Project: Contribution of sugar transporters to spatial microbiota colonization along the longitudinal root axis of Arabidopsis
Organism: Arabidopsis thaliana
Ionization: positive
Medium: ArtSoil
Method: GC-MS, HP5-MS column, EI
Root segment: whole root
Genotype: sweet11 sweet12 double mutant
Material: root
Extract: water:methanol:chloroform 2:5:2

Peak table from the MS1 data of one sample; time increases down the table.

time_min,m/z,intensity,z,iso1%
21.40,361.1,4.7e3,-,-
21.40,169.0,3.6e3,-,-
21.40,173.0,3.3e3,-,-
21.40,157.0,2.7e3,-,-
21.40,263.1,2.7e3,1,29
21.40,229.0,2.4e3,-,-
21.40,362.1,2.1e3,-,-
21.40,129.0,1.1e4,-,-
21.40,103.0,1.0e4,-,-
21.40,218.1,9.6e3,-,-
21.40,189.0,5.6e3,-,-
21.40,219.1,5.2e3,-,-
21.40,137.0,5.1e3,-,-
21.40,319.1,4.8e3,1,33
21.40,233.1,4.6e3,1,27
21.40,159.0,3.3e3,-,-
21.40,243.1,3.1e3,-,-
21.40,305.1,2.8e3,-,-
21.40,220.0,2.7e3,-,-
21.40,203.0,2.6e3,-,-
21.40,139.1,2.4e3,-,-
21.40,271.0,2.3e3,-,-
21.40,257.1,2.3e3,-,-
21.40,333.1,2.2e3,1,29
21.40,259.1,2.1e3,-,-
21.41,231.0,2.4e3,-,-
21.46,460.9,2.2e3,1,43
21.47,341.0,1.9e4,1,35
21.47,431.1,1.5e4,1,31
21.47,369.1,1.2e4,1,40
21.47,505.1,8.5e3,1,35
21.47,415.1,8.2e3,1,41
21.47,401.0,7.2e3,1,39
21.47,265.0,5.8e3,-,-
21.47,325.0,5.2e3,1,31
21.47,279.1,4.5e3,-,-
21.47,145.0,3.3e3,-,-
21.47,268.0,3.2e3,-,-
21.47,399.0,3.0e3,-,-
21.47,489.1,2.6e3,1,46
21.47,403.0,2.3e3,1,40
21.47,280.1,2.2e3,-,-
21.47,475.0,2.2e3,1,43
21.47,267.0,9.9e3,-,-
21.47,327.0,7.7e3,1,33
21.47,339.0,3.0e3,-,-
21.47,417.0,2.7e3,1,31
21.61,137.0,5.8e3,-,-
21.61,361.1,4.5e3,-,-
21.61,297.1,4.1e3,1,27
21.61,229.0,2.3e3,-,-
21.61,357.1,7.4e3,1,23
21.61,239.1,7.2e3,1,24
21.61,189.0,5.9e3,-,-
21.61,105.0,5.2e3,-,-
21.61,257.1,3.8e3,1,28
21.61,159.0,3.6e3,1,21
21.61,157.0,3.5e3,-,-
21.61,220.1,2.7e3,-,-
21.61,243.1,4.3e3,-,-
21.61,143.0,3.9e3,-,-
21.61,203.1,3.8e3,-,-
21.61,332.1,2.5e3,-,-
21.61,139.0,2.2e3,-,-
21.62,132.0,2.8e3,-,-
21.62,155.0,2.6e3,-,-
21.62,173.0,2.3e3,-,-
21.62,101.0,2.3e3,-,-
21.62,218.1,1.8e4,-,-
21.62,103.0,1.2e4,-,-
21.62,197.1,6.5e3,1,23
21.62,233.1,5.3e3,1,22
21.62,320.1,3.5e3,-,-
21.62,271.1,3.2e3,-,-
21.62,259.1,3.2e3,-,-
21.62,190.0,2.1e3,-,-
21.62,289.1,1.0e4,1,27
21.62,305.1,9.9e3,-,-
21.62,319.1,7.8e3,-,-
21.62,219.1,7.2e3,-,-
21.62,231.1,5.0e3,-,-
21.62,169.0,4.5e3,-,-
21.62,306.1,3.8e3,-,-
21.62,199.0,2.8e3,1,24
21.62,273.0,2.7e3,1,24
21.62,345.1,2.5e3,-,-
21.62,245.1,2.5e3,-,-
21.62,246.0,2.3e3,-,-
21.62,171.0,2.3e3,-,-
21.62,145.0,2.3e3,-,-
21.63,318.1,1.2e4,-,-
21.63,433.2,1.0e4,1,44
21.63,230.1,8.2e3,-,-
21.63,293.1,5.1e3,1,29
21.63,265.0,5.0e3,1,31
21.63,343.1,4.5e3,-,-
21.63,291.1,3.1e3,-,-
21.63,569.3,3.1e3,1,49
21.63,116.0,2.9e3,-,-
21.63,593.3,2.8e3,1,49
